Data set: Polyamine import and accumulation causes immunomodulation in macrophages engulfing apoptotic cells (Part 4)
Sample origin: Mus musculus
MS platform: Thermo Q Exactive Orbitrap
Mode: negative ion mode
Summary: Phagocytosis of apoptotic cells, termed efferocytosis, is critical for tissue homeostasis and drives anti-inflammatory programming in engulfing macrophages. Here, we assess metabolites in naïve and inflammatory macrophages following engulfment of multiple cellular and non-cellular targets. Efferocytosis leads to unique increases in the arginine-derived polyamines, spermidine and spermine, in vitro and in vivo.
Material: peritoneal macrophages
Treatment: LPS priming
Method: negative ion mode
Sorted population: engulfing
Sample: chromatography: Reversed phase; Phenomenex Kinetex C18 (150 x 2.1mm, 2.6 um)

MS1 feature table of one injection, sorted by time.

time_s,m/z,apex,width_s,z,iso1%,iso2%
3,131.000,4.4e3,4,-,-,-
4,177.077,5.4e3,5,-,-,-
4,243.023,4.8e3,4,-,-,-
4,166.025,4.7e3,5,-,-,-
4,235.169,4.6e3,3,-,-,-
5,145.050,1.7e4,8,-,-,-
5,213.149,4.7e3,5,-,-,-
6,131.035,6.9e3,2,-,-,-
6,101.042,5.8e3,7,-,-,-
6,186.076,5.3e3,3,-,-,-
6,117.931,5.2e3,4,-,-,-
6,158.089,4.7e3,4,-,-,-
6,115.029,5.1e3,5,-,-,-
7,119.984,5.9e3,3,-,-,-
7,111.038,5.5e3,15,-,-,-
8,161.011,5.9e3,9,-,-,-
8,109.035,4.9e3,3,-,-,-
8,117.986,6.6e3,26,-,-,-
8,149.059,6.3e3,25,-,-,-
8,106.048,6.1e3,5,-,-,-
8,129.065,5.7e3,8,-,-,-
9,145.050,1.7e4,10,-,-,-
9,103.010,1.2e4,23,-,-,-
9,239.077,5.1e3,3,-,-,-
9,142.012,4.9e3,8,-,-,-
9,196.868,4.8e3,4,-,-,-
9,198.965,4.5e3,6,-,-,-
9,138.018,1.8e4,10,-,-,-
9,143.006,5.6e3,2,-,-,-
9,187.061,5.6e3,3,-,-,-
10,96.976,2.1e4,23,-,-,-
10,131.035,7.0e3,5,-,-,-
10,209.003,6.8e3,8,-,-,-
10,256.846,6.5e3,24,-,-,-
10,171.047,5.5e3,9,-,-,-
10,136.990,5.6e3,8,-,-,-
11,228.963,6.4e3,25,-,-,-
11,220.913,5.4e3,6,-,-,-
11,200.910,6.1e3,8,-,-,-
11,154.995,5.7e3,5,-,-,-
11,156.004,5.6e3,6,-,-,-
12,92.010,5.3e3,9,-,-,-
12,124.998,5.7e3,4,-,-,-
12,107.940,5.3e3,4,-,-,-
13,116.931,2.5e4,10,-,-,-
13,176.045,6.8e3,10,-,-,-
13,142.982,6.0e3,4,-,-,-
13,68.997,4.8e3,6,-,-,-
14,138.038,4.5e3,6,-,-,-
15,138.018,1.4e4,3,-,-,-
15,236.970,5.3e3,3,-,-,-
15,112.980,1.4e4,14,-,-,-
15,240.870,6.4e3,7,-,-,-
15,149.023,6.4e3,20,-,-,-
15,207.105,5.2e3,18,-,-,-
15,115.029,4.6e3,4,-,-,-
16,213.185,6.4e3,10,-,-,-
16,147.030,6.4e3,5,-,-,-
16,123.044,5.5e3,6,-,-,-
16,199.096,5.5e3,8,-,-,-
16,119.984,5.1e3,4,-,-,-
16,243.023,4.5e3,4,-,-,-
16,135.038,5.8e3,3,-,-,-
17,138.018,1.8e4,6,-,-,-
17,186.076,5.6e3,13,-,-,-
17,109.035,5.2e3,12,-,-,-
17,224.938,6.7e3,16,-,-,-
17,140.001,6.0e3,16,-,-,-
17,170.045,5.5e3,8,-,-,-
17,138.055,4.7e3,6,-,-,-
18,145.050,1.4e4,7,-,-,-
18,191.056,6.4e3,8,-,-,-
18,134.888,6.2e3,12,-,-,-
18,177.040,5.7e3,9,-,-,-
18,205.072,4.3e3,7,-,-,-
19,200.910,7.4e3,14,-,-,-
19,157.010,6.0e3,20,-,-,-
19,143.006,6.0e3,11,-,-,-
19,235.169,5.7e3,21,-,-,-
19,70.011,5.0e3,5,-,-,-
19,169.050,4.7e3,5,-,-,-
19,220.913,6.0e3,11,-,-,-
19,159.938,5.6e3,4,-,-,-
19,154.995,5.2e3,5,-,-,-
19,157.920,5.1e3,10,-,-,-
20,243.023,4.5e3,4,-,-,-
20,116.924,2.7e4,18,-,-,-
20,177.077,5.1e3,4,-,-,-
20,154.086,4.6e3,2,-,-,-
20,106.048,4.5e3,5,-,-,-
21,107.940,4.7e3,4,-,-,-
23,150.997,5.5e3,11,-,-,-
23,146.071,4.1e3,3,-,-,-
23,78.984,7.1e3,16,-,-,-
23,217.853,5.7e3,4,-,-,-
23,173.046,5.5e3,5,-,-,-
24,220.959,8.9e3,28,-,-,-
24,162.030,5.2e3,5,-,-,-
24,112.022,4.8e3,9,-,-,-
24,112.988,9.6e3,9,-,-,-
24,213.185,6.2e3,6,-,-,-
24,133.981,5.6e3,17,-,-,-
25,152.885,5.4e3,11,-,-,-
25,165.040,5.8e3,11,-,-,-
26,118.991,5.7e3,5,-,-,-
26,111.038,5.2e3,6,-,-,-
26,196.868,4.8e3,5,-,-,-
26,126.995,4.6e3,4,-,-,-
26,123.030,4.5e3,5,-,-,-
27,221.957,6.7e3,13,-,-,-
27,218.005,5.4e3,9,-,-,-
27,239.077,5.0e3,5,-,-,-
27,213.149,4.9e3,3,-,-,-
27,138.018,1.8e4,7,-,-,-
27,143.006,5.2e3,4,-,-,-
27,173.100,3.8e3,3,-,-,-
27,224.938,5.3e3,3,-,-,-
28,103.017,1.2e4,5,-,-,-
28,236.970,6.9e3,10,-,-,-
28,177.967,5.6e3,6,-,-,-
28,176.045,5.4e3,5,-,-,-
28,167.056,5.0e3,4,-,-,-
28,145.050,1.4e4,10,-,-,-
28,209.003,7.0e3,13,-,-,-
28,157.010,5.6e3,4,-,-,-
30,360.970,9.0e4,2,-,-,-
30,216.853,4.6e4,3,-,-,-
30,138.018,1.6e4,3,-,-,-
31,173.496,1.5e5,5,-,-,-
31,365.987,9.3e4,1,-,-,-
31,692.015,6.5e4,1,-,-,-
31,716.994,5.2e4,1,-,-,-
31,694.009,4.4e4,1,-,-,-
31,701.006,4.2e4,1,-,-,-
31,686.998,4.0e4,3,-,-,-
31,299.008,3.6e4,1,-,-,-
31,372.977,3.2e4,1,-,-,-
31,118.941,2.7e4,2,-,-,-
31,175.993,1.7e5,6,-,-,-
31,302.005,1.7e5,6,-,-,-
31,258.015,1.6e5,6,-,-,-
31,512.021,1.5e5,1,-,-,-
31,513.019,1.3e5,2,2,37,-
31,354.992,1.2e5,4,-,-,-
31,356.991,9.1e4,3,-,-,-
31,341.999,8.9e4,4,-,-,-
31,304.000,7.1e4,6,-,-,-
31,514.019,5.4e4,1,-,-,-
31,515.020,3.8e4,2,-,-,-
31,674.040,3.3e4,1,-,-,-
31,86.751,2.7e4,3,-,-,-
31,466.961,1.6e5,4,-,-,-
31,503.035,1.6e5,2,2,33,-
31,217.002,1.4e5,3,-,-,-
31,504.033,8.2e4,2,-,-,-
31,561.009,6.6e4,1,-,-,-
31,441.983,6.4e4,2,-,-,-
31,792.989,6.0e4,4,-,-,-
31,562.008,5.2e4,2,-,-,-
31,794.985,4.6e4,2,-,-,-
31,563.011,3.8e4,2,-,-,-
32,329.531,1.2e5,3,-,-,-
32,183.995,1.1e5,4,-,-,-
32,178.972,9.4e4,2,-,-,-
32,552.023,9.3e4,3,-,-,-
32,494.049,7.2e4,3,-,-,-
32,290.005,6.7e4,5,-,-,-
32,159.526,6.3e4,4,-,-,-
32,796.999,4.7e4,2,-,-,-
32,566.933,3.1e4,1,-,-,-
32,199.000,2.4e4,2,-,-,-
32,175.495,6.6e4,5,-,-,-
32,539.948,4.9e4,2,-,-,-
32,355.996,3.0e4,3,-,-,-
32,153.867,1.7e5,1,-,-,-
32,98.965,9.3e4,2,-,-,-
32,777.013,8.1e4,4,-,-,-
32,169.491,6.5e4,2,-,-,-
32,892.964,4.9e4,2,-,-,-
32,210.028,2.7e4,2,-,-,-
32,890.965,2.7e4,2,-,-,-
32,669.026,2.6e4,2,-,-,-
33,132.899,1.9e5,6,-,-,-
33,546.967,1.6e5,4,-,-,-
33,168.005,1.4e5,3,-,-,-
33,387.044,1.2e5,5,-,-,-
33,430.999,8.3e4,4,-,-,-
33,592.025,7.3e4,2,-,-,-
33,211.987,6.1e4,4,-,-,-
33,238.891,5.9e4,3,-,-,-
33,183.516,5.5e4,3,-,-,-
33,196.975,5.5e4,2,-,-,-
33,299.019,5.3e4,4,-,-,-
33,387.005,4.0e4,3,-,-,-
33,302.533,1.0e5,4,-,-,-
33,494.969,8.9e4,2,-,-,-
33,130.956,8.3e4,5,-,-,-
33,156.022,8.1e4,4,-,-,-
33,302.052,7.5e4,2,-,-,-
33,280.961,7.1e4,4,-,-,-
